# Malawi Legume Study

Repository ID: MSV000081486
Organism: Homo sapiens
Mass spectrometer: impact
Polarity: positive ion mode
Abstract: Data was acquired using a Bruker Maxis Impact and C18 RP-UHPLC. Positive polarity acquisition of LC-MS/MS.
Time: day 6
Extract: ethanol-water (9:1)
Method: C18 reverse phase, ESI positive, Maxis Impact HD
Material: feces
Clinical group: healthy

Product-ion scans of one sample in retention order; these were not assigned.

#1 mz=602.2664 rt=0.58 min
above 40% of base peak	276.144; 584.260; 438.200
10-40%	258.131; 602.269; 277.147; 585.251; 230.140; 248.151; 129.056

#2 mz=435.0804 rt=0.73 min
above 40% of base peak	321.046
10-40%	207.020; 249.028; 322.056; 161.010; 267.040; 195.021; 233.036; 177.008; 189.008

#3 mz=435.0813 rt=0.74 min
above 40% of base peak	321.049; 207.017
10-40%	279.035; 267.039; 233.031; 249.025; 143.003; 231.013; 322.070; 221.032

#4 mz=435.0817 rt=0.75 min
above 40% of base peak	321.048; 249.029; 207.016
10-40%	279.040; 233.033; 177.007; 267.042; 161.010; 143.000; 225.028

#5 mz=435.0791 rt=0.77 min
above 40% of base peak	321.048; 279.037; 207.018
10-40%	261.029; 249.030; 161.012; 225.026; 233.032; 267.036; 177.008

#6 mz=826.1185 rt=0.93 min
above 40% of base peak	622.030; 205.094
10-40%	206.103; 623.042; 188.076; 415.946; 622.986; 643.999
below 10%	648.409; 247.936

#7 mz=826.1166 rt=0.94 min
above 40% of base peak	622.030
10-40%	205.098; 188.071; 623.021
below 10%	621.962; 383.428; 229.083; 144.078; 264.943; 589.383

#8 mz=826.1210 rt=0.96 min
above 40% of base peak	622.029
10-40%	205.099; 623.022; 188.069
below 10%	644.010; 621.873; 475.991; 221.060; 353.945; 672.052

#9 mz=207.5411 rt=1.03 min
above 40% of base peak	189.073
10-40%	147.064; 144.075; 119.068; 201.009
below 10%	105.033; 133.080; 188.067; 131.066; 189.138

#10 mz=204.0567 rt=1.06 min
above 40% of base peak	188.070; 146.060
10-40%	118.063
below 10%	159.090; 144.077; 117.055; 132.078; 161.995

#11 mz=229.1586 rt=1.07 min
above 40% of base peak	116.068; 229.156; 86.095
10-40%	117.079
below 10%	84.958; 182.985; 181.018; 205.016; 184.096; 155.122

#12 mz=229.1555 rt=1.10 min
above 40% of base peak	116.069; 229.152
10-40%	86.096; 186.959
below 10%	123.057; 220.026; 149.024; 153.032; 114.970; 164.006
